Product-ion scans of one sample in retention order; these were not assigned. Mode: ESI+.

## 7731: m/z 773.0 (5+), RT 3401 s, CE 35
        MZ norm. int.
     753.7         10
     905.1          6
     924.0          7
     929.7         35
     930.7          6
     935.0          5
     937.6          6
     938.5          7
     941.6        100
     942.4         57

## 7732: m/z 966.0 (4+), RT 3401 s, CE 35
        MZ norm. int.
     879.7         12
     880.4         11
     894.5         18
     912.6         21
     919.6         75
     920.4         25
     934.2         19
     936.6         17
     941.3         58
     942.0         61
     946.3         31
     950.2         12
     951.2         23
    1132.5         13
    1140.0         13
    1145.4         13
    1147.0         13
    1148.9         17
    1153.9         21
    1154.8         22
    1173.4         17
    1187.0         10
    1193.2         24
    1201.0         11
    1201.7         15
    1205.8         24
    1206.6         42
    1207.6         22
    1216.1        100
    1217.1         55
    1232.6         11
    1245.8         16
    1249.2         11
    1250.4         19
    1255.0         46
    1255.6         42

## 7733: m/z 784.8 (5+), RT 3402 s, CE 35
        MZ norm. int.
     765.1         10
     943.9         16
     944.8          5
     952.6          5
     955.4         11
     956.2        100

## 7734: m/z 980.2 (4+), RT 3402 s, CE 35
        MZ norm. int.
     909.7         16
     927.1         12
     928.0         12
     929.5         31
     930.5         11
     934.2        100
     950.7         25
     951.6         15
     955.6         34
     956.4         31
     957.3         16
     959.8         13
     961.6         17
     962.5         19
    1132.4         12
    1139.1         12
    1153.5         14
    1154.3         40
    1170.2         14
    1183.0         12
    1202.0         22
    1206.3         39
    1207.1         34
    1208.0         14
    1210.5         13
    1211.7         20
    1215.1         19
    1216.1         79
    1216.8         79
    1217.5         11
    1258.6         17
    1264.1         11
    1266.0         11
    1268.3         11
    1274.0         74
    1274.9         29

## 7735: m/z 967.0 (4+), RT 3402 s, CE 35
        MZ norm. int.
     913.2         11
     915.7         14
     916.9         17
     919.9        100
     926.2         11
     927.3         16
     933.9         16
     934.7         14
     938.5         11
     941.2         54
     942.0         30
     943.7         12
     950.4         11
     951.1         32
     951.8         18
    1112.5         11
    1154.0         45
    1155.1         16
    1161.0         11
    1182.6         20
    1193.2         19
    1196.6         12
    1200.8         24
    1201.8         13
    1206.9         30
    1207.7         18
    1216.0         78
    1216.6         55
    1217.6         18
    1235.0         13
    1240.2         16
    1245.9         15
    1249.2         14
    1254.9         70
    1255.7         47
    1256.6         11

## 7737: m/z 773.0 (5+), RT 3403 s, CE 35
        MZ norm. int.
     753.6          6
     923.8          5
     929.4         10
     930.2         13
     937.9          4
     941.8        100

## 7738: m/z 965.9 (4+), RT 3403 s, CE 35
        MZ norm. int.
     904.2         16
     905.2         11
     913.1         17
     915.4         11
     919.9         76
     921.0         17
     929.5         13
     930.4         20
     934.4         17
     937.1         18
     938.2         13
     941.0         18
     941.9         53
     950.4         16
     951.2         34
    1153.8         32
    1154.9         18
    1161.9         11
    1173.3         11
    1183.3         23
    1185.6         11
    1192.9         14
    1193.8         13
    1196.3         13
    1201.4         22
    1206.1         16
    1206.8         28
    1215.7         39
    1216.5        100
    1217.6         13
    1239.7         13
    1240.8         16
    1246.4         17
    1249.2         11
    1250.3         11
    1255.2         69

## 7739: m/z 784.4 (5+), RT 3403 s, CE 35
        MZ norm. int.
     765.1         11
     912.5          4
     919.1          4
     919.8          5
     938.2          4
     943.5          5
     944.2         23
     948.7          5
     949.5          5
     951.5          6
     952.5          9
     955.5         41
     956.3        100

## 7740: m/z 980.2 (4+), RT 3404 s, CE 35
        MZ norm. int.
     909.4         25
     912.2         16
     916.2         21
     929.8         24
     934.1         92
     944.3         26
     949.3         28
     951.2         32
     952.0         28
     952.8         21
     955.7         26
     957.0         48
     958.4         22
     962.2         24
    1139.7         20
    1153.4         20
    1154.5         42
    1201.1         30
    1202.1         15
    1206.3         34
    1207.3         44
    1210.3         16
    1212.0         15
    1212.9         22
    1215.8         94
    1216.5        100
    1217.4         22
    1225.1         23
    1248.6         18
    1258.4         18
    1265.1         22
    1267.7         28
    1268.8         25
    1269.4         21
    1273.9         65
    1274.5         73

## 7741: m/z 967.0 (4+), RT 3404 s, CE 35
        MZ norm. int.
     895.1         21
     904.6         28
     912.6         23
     915.6         15
     917.0         19
     919.6         67
     920.2         59
     920.9         32
     934.5         13
     936.9         24
     941.3         55
     942.0         65
     950.4         17
     951.1         83
    1139.0         17
    1153.6         22
    1154.3         27
    1164.9         14
    1183.0         21
    1194.8         13
    1200.8         20
    1202.0         19
    1206.8         60
    1207.8         23
    1210.1         18
    1215.9        100
    1216.8         98
    1217.7         22
    1240.6         14
    1245.7         14
    1246.5         13
    1248.9         17
    1249.8         15
    1250.8         13
    1255.2         80
    1256.1         38

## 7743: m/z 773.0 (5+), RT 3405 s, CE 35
        MZ norm. int.
     753.4          7
     754.1          4
     929.6         13
     930.3         10
     937.3          4
     938.3          9
     941.1          9
     941.9        100

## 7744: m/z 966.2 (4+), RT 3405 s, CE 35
        MZ norm. int.
     894.3         17
     904.7         17
     912.4         27
     913.3         18
     916.3         13
     919.8         84
     920.4         56
     929.5         11
     935.0         18
     935.8         22
     936.8         15
     941.7         83
     944.7         14
     946.9         11
     947.7         12
     951.1         24
    1153.9         24
    1157.6         12
    1182.8         13
    1183.6         10
    1201.2         22
    1202.0         26
    1206.2         17
    1207.2         52
    1208.1         13
    1210.9         23
    1215.9        100
    1217.0         68
    1222.3         11
    1223.4         14
    1234.9         12
    1239.2         20
    1254.5         14
    1255.2         45
    1255.8         26
    1256.5         13

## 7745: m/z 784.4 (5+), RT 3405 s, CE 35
        MZ norm. int.
     764.9          8
     919.3          6
     943.7          9
     944.5         13
     952.2          6
     955.4          8
     956.2        100

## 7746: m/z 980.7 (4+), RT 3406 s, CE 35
        MZ norm. int.
     909.1         11
     910.0         10
     927.4         17
     932.8         12
     933.8         24
     934.4         42
     935.0         16
     937.0          9
     948.0          9
     949.3         21
     951.4         13
     956.0         56
     956.9         12
     958.4         12
     961.9          9
    1129.7          9
    1154.0         22
    1183.3          9
    1192.9          8
    1201.6         17
    1202.4          9
    1206.3         18
    1207.1         18
    1207.7          8
    1210.0          8
    1211.2         12
    1211.9         13
    1216.1        100
    1217.4         23
    1220.7          8
    1258.7         13
    1264.5         12
    1268.3         22
    1269.4          8
    1274.2         69
    1275.1         14

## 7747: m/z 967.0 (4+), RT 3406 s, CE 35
        MZ norm. int.
     895.1         12
     904.4         11
     905.4         17
     912.8         22
     915.4         14
     920.0         83
     920.8         45
     930.0         14
     930.7         11
     934.0         15
     941.3         39
     942.0         46
     943.9         11
     950.9         34
     951.9         11
    1145.0         14
    1154.1         26
    1155.1          9
    1170.5         12
    1173.5         11
    1178.3         10
    1182.8         15
    1183.8         12
    1193.3         10
    1206.2         30
    1207.1         27
    1207.8         15
    1210.1         15
    1211.2          9
    1215.9         84
    1216.9         53
    1217.7         13
    1239.1         12
    1241.0         10
    1254.6         12
    1255.3        100

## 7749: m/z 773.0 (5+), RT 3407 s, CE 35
        MZ norm. int.
     753.8         11
     905.0          8
     923.3          5
     924.1          4
     929.3         14
     930.1         30
     934.5          7
     935.3          4
     937.4          6
     938.4          7
     941.5        100
     942.2         98

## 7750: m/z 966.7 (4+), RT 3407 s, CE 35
        MZ norm. int.
     891.4         15
     894.9         14
     920.0        100
     935.5         10
     936.8         16
     937.7         20
     941.7         97
     944.2         14
     944.9         10
     946.9         11
     950.9         35
    1144.3         13
    1154.5         16
    1157.8         11
    1178.6         13
    1183.5         20
    1187.6         11
    1192.7         16
    1196.2         16
    1201.5         12
    1202.4         12
    1206.2         27
    1207.3         46
    1213.7         10
    1215.9         71
    1216.8         89
    1217.7         11
    1229.9         12
    1233.9         12
    1235.1         10
    1239.9         19
    1245.6         15
    1249.4         22
    1250.3         12
    1255.0         91
    1256.0         35

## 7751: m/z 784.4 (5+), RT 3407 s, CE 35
        MZ norm. int.
     765.0         10
     919.4          5
     938.3          4
     943.9         19
     944.8          6
     951.7          6
     952.7          6
     955.4         11
     956.3        100

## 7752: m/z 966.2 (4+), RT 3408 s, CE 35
        MZ norm. int.
     895.0         13
     919.9         33
     920.7         40
     922.6         10
     926.7         11
     930.2         14
     934.7         19
     937.8         11
     941.3         40
     942.0         17
     944.1         12
     946.7         10
     950.9         41
    1154.2         23
    1160.7         12
    1170.5         10
    1183.8         21
    1187.6         10
    1200.7         13
    1201.6         14
    1202.4          9
    1206.6         43
    1207.5         18
    1210.1         13
    1213.6         12
    1215.9        100
    1216.8         66
    1230.4         10
    1234.4         10
    1239.8         13
    1240.7         15
    1246.6         10
    1249.1         10
    1250.6          9
    1254.6         21
    1255.3         68

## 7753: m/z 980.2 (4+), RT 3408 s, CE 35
        MZ norm. int.
     909.1         17
     912.8         14
     918.4         14
     919.7         14
     923.5         14
     926.0         14
     930.4         22
     933.9         27
     934.6         51
     937.2         20
     951.3         38
     952.4         19
     954.0         15
     955.9         65
     956.8         29
     958.6         20
     961.9         25
     962.7         17
    1144.5         16
    1153.8         16
    1154.5         21
    1183.1         27
    1196.0         13
    1202.1         26
    1206.6         76
    1207.6         14
    1210.8         17
    1212.2         16
    1215.9        100
    1216.8         73
    1225.8         24
    1264.7         16
    1267.9         15
    1268.7         15
    1274.0         86
    1275.1         48

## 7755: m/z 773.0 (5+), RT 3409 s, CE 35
        MZ norm. int.
     748.0          4
     753.7         10
     905.1          9
     923.8          5
     924.4          5
     929.9         39
     934.8          9
     938.0          6
     938.6          7
     941.6        100
     942.3         66

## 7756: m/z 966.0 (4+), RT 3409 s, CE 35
        MZ norm. int.
     890.3         13
     895.4         15
     905.7         13
     910.2          9
     913.2         29
     919.8         76
     920.7         34
     934.6         17
     941.2         31
     942.1         47
     948.3         10
     951.0         49
    1148.1         13
    1154.3         22
    1155.0         14
    1161.0         13
    1169.0         11
    1170.1         12
    1173.3         12
    1183.5         11
    1190.9         12
    1193.2         31
    1200.6         17
    1201.5         14
    1206.4         58
    1207.4         13
    1216.1        100
    1216.7         61
    1222.1         14
    1229.9         13
    1239.2         12
    1245.1         13
    1249.1         17
    1249.8         23
    1254.8         22
    1255.6         56

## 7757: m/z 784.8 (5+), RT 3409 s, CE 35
        MZ norm. int.
     765.1         10
     944.0         19
     945.0          5
     951.6          6
     952.4          4
     955.4         10
     956.2        100

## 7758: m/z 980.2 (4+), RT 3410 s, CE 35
        MZ norm. int.
     912.1         10
     915.4         13
     919.4         13
     927.3         16
     929.6         19
     930.7         14
     933.9         36
     934.6         29
     937.2         11
     949.2         11
     950.5         10
     951.3         13
     952.0         11
     956.0         33
     957.0         15
     957.9         16
     961.6         11
     964.8          9
    1153.9         27
    1154.7         19
    1161.5         16
    1201.5         15
    1206.7         20
    1207.5         12
    1210.9          9
    1211.8         10
    1216.1        100
    1216.9         30
    1226.5         11
    1252.1         12
    1259.1         14
    1264.8         10
    1268.3         13
    1269.4         11
    1273.9         68
    1274.8         39

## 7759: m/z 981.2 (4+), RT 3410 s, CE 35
        MZ norm. int.
     909.5         16
     922.5         16
     923.4         16
     927.3         12
     929.7         39
     934.1         97
     934.9         11
     944.2         13
     950.8         15
     951.7         13
     955.9         59
     956.7         28
     958.6         11
     962.4         15
     964.7         19
    1154.6         23
    1160.8         12
    1169.9         14
    1182.5         31
    1183.5         11
    1195.5         11
    1201.3         24
    1206.6         28
    1207.4         15
    1208.3         14
    1209.9         20
    1211.2         14
    1212.2         13
    1215.9        100
    1216.8         30
    1240.9         15
    1249.9         11
    1258.1         17
    1268.8         13
    1273.7         25
    1274.4         43

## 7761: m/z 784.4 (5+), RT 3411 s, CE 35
        MZ norm. int.
     765.2          7
     919.2          5
     938.4          4
     943.8         13
     944.5         10
     951.6          6
     952.6          6
     955.5         13
     956.2        100

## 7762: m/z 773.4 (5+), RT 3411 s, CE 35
        MZ norm. int.
     747.8          7
     753.3          8
     754.1         12
     904.9         10
     905.6          7
     924.0          7
     929.5         23
     930.1         24
     934.8          6
     937.2          6
     938.1         15
     941.5         90
     942.2        100

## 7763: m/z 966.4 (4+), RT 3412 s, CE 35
        MZ norm. int.
     887.7         14
     893.4         10
     904.2          9
     905.0         22
     912.4         18
     913.9         11
     916.9         18
     919.8         70
     923.1         10
     930.3          9
     934.4         11
     937.3         11
     941.4         37
     942.2         16
     950.8         11
    1153.9         14
    1161.6         10
    1162.5         13
    1184.5          9
    1193.7         12
    1196.7         11
    1200.8         10
    1201.6         27
    1202.5         13
    1203.4         15
    1206.3         22
    1207.2         29
    1207.8         17
    1215.8         54
    1216.6        100
    1238.8          9
    1246.2         10
    1249.9         19
    1254.7         27
    1255.6         24
    1256.4         18

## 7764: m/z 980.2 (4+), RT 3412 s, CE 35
        MZ norm. int.
     909.5         17
     927.5         13
     929.7         21
     934.2         66
     935.1         18
     937.3         14
     944.4         16
     956.0         29
     957.2         40
     959.0         12
     961.8          9
     962.8         10
     964.5         11
     965.5          9
    1144.8         11
    1154.2         20
    1155.0         20
    1170.1         12
    1171.3         10
    1182.9         13
    1200.9         13
    1202.0         15
    1206.4         25
    1207.1         24
    1208.0         22
    1210.3         18
    1211.7         19
    1216.0        100
    1216.8         70
    1244.5         12
    1258.6         24
    1264.6         19
    1269.0         23
    1273.9         54
    1274.8         52
    1275.7         14

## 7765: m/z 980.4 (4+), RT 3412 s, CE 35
        MZ norm. int.
     869.0         13
     927.3         25
     928.2         18
     929.8         18
     934.3         81
     937.3         11
     940.2         11
     944.3         12
     949.5         13
     951.0         29
     952.1         33
     955.7         43
     956.4         41
     957.3         25
     958.2         11
     961.9         12
    1154.5         31
    1174.7         13
    1183.2         15
    1192.9         12
    1197.7         12
    1201.5         11
    1207.5         25
    1209.8         22
    1212.4         16
    1213.5         13
    1216.0        100
    1216.8         72
    1217.8         25
    1241.5         11
    1244.3         12
    1258.6         11
    1264.8         13
    1268.2         27
    1274.2         51
    1275.2         20

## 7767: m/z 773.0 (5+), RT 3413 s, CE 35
        MZ norm. int.
     753.7          7
     904.9          5
     929.4          6
     930.1         17
     935.0          4
     937.9          4
     941.8        100

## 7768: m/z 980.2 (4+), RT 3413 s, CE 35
        MZ norm. int.
     905.4         12
     927.2         20
     929.9         35
     934.2         40
     934.9         44
     937.4         21
     945.2         16
     950.5         19
     951.7         37
     954.8         11
     955.8         46
     956.8         22
     957.9         13
     962.1         27
    1132.8         15
    1153.8         13
    1154.5         16
    1155.2         12
    1170.5         15
    1177.2         14
    1201.3         14
    1206.4         13
    1207.2         31
    1208.0         11
    1210.4         14
    1211.9         13
    1215.8         70
    1216.5        100
    1217.4         48
    1219.5         17
    1225.1         14
    1264.7         16
    1265.5         14
    1268.2         24
    1273.7         34
    1274.5         57

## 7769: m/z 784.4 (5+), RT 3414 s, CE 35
        MZ norm. int.
     764.9          6
     919.2          5
     944.0         19
     944.7          7
     949.1          5
     951.3          7
     952.5          5
     955.5         14
     956.2        100

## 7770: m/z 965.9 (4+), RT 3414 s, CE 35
        MZ norm. int.
     880.6         11
     915.0         12
     919.9         73
     920.8         34
     935.2         10
     937.2         10
     941.4         45
     944.2         11
     948.3         10
     951.2         56
    1147.9         11
    1154.2         27
    1155.1         11
    1168.3         10
    1172.8         10
    1174.0         14
    1178.3         11
    1183.6         31
    1200.4         13
    1201.3         16
    1206.4         32
    1207.1         11
    1207.9         23
    1210.8         16
    1216.0        100
    1216.9         27
    1217.8         22
    1222.9         10
    1225.0         12
    1234.8         10
    1235.8         11
    1240.1         16
    1248.9         17
    1249.8         10
    1255.0         57
    1255.6         13

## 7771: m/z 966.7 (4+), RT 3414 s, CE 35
        MZ norm. int.
     883.4          8
     894.6         13
     912.7          9
     915.2         10
     919.5         27
     920.2         68
     929.7         16
     934.1         10
     934.9         11
     941.6         63
     942.4         14
     943.9          8
     950.6         18
     951.4         27
    1134.3         14
    1140.6          8
    1154.1         25
    1161.1         14
    1170.7          9
    1182.6         10
    1183.4         12
    1200.4         11
    1201.3         26
    1206.6         29
    1207.4         19
    1210.6          9
    1216.1        100
    1216.9         47
    1217.8         23
    1239.5         24
    1240.5          9
    1246.4         12
    1249.3         16
    1250.4         18
    1254.9         45
    1255.8         41

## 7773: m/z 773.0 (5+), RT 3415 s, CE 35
        MZ norm. int.
     753.7         18
     904.6          6
     917.1          5
     924.1          6
     927.4          4
     929.7         35
     930.6         12
     934.9          7
     937.1          4
     938.1         13
     941.5        100
     942.2         74
     942.9          7

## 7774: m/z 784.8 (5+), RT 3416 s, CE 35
        MZ norm. int.
     765.0         10
     944.3         18
     951.7          5
     956.2        100

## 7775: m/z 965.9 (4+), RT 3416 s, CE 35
        MZ norm. int.
     895.0         14
     899.9         13
     912.2         33
     920.1         63
     920.7         15
     934.4         19
     935.3         16
     936.8         18
     937.8         28
     941.3         26
     942.1         55
     943.9         19
     950.9         36
    1109.6         13
    1154.4         22
    1163.2         13
    1168.0         15
    1177.8         14
    1181.4         16
    1183.4         33
    1193.3         23
    1202.0         23
    1205.7         13
    1206.7         80
    1207.5         18
    1215.9        100
    1216.6         60
    1217.4         48
    1240.4         18
    1245.5         22
    1248.4         15
    1249.3         15
    1251.0         15
    1255.1         84
    1256.0         30
    1256.8         14

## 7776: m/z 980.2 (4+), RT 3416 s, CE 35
        MZ norm. int.
     922.6         13
     927.3         11
     929.8         19
     934.2         96
     935.0         41
     948.4         14
     949.8         13
     950.7         15
     951.4         30
     952.4         11
     955.2         23
     956.0         30
     956.8         16
     957.5         24
     961.9         16
    1144.7         16
    1154.2         28
    1155.1         17
    1161.2         14
    1174.0         18
    1182.9         11
    1187.4         17
    1202.0         16
    1206.2         23
    1207.0         36
    1209.9         21
    1210.7         17
    1212.5         17
    1215.9        100
    1216.9         69
    1225.5         18
    1249.6         20
    1258.7         11
    1267.9         12
    1268.6         15
    1274.2         80

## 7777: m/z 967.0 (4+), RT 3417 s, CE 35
        MZ norm. int.
     901.4         11
     904.7         24
     906.0         10
     917.1         12
     919.9         86
     933.9         20
     936.6         11
     937.8         20
     941.2         47
     942.1         34
     943.7         12
     950.3         13
     951.0         62
     951.8         12
    1153.8         15
    1178.9         14
    1183.1         14
    1184.0         13
    1185.3         13
    1193.1         18
    1200.6         21
    1201.6         31
    1206.5         44
    1207.5         20
    1208.2         11
    1210.1         12
    1215.6         59
    1216.4        100
    1217.3         30
    1239.7         19
    1245.6         14
    1249.3         12
    1250.8         11
    1254.8         44
    1255.5         46
    1256.3         17

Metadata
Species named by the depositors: Glycine max
MS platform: LTQ-FT (Thermo Fisher Scientific)
This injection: organism: Glycine max; cultivar: Kamogawashichiri; tissue: green seed
Dataset: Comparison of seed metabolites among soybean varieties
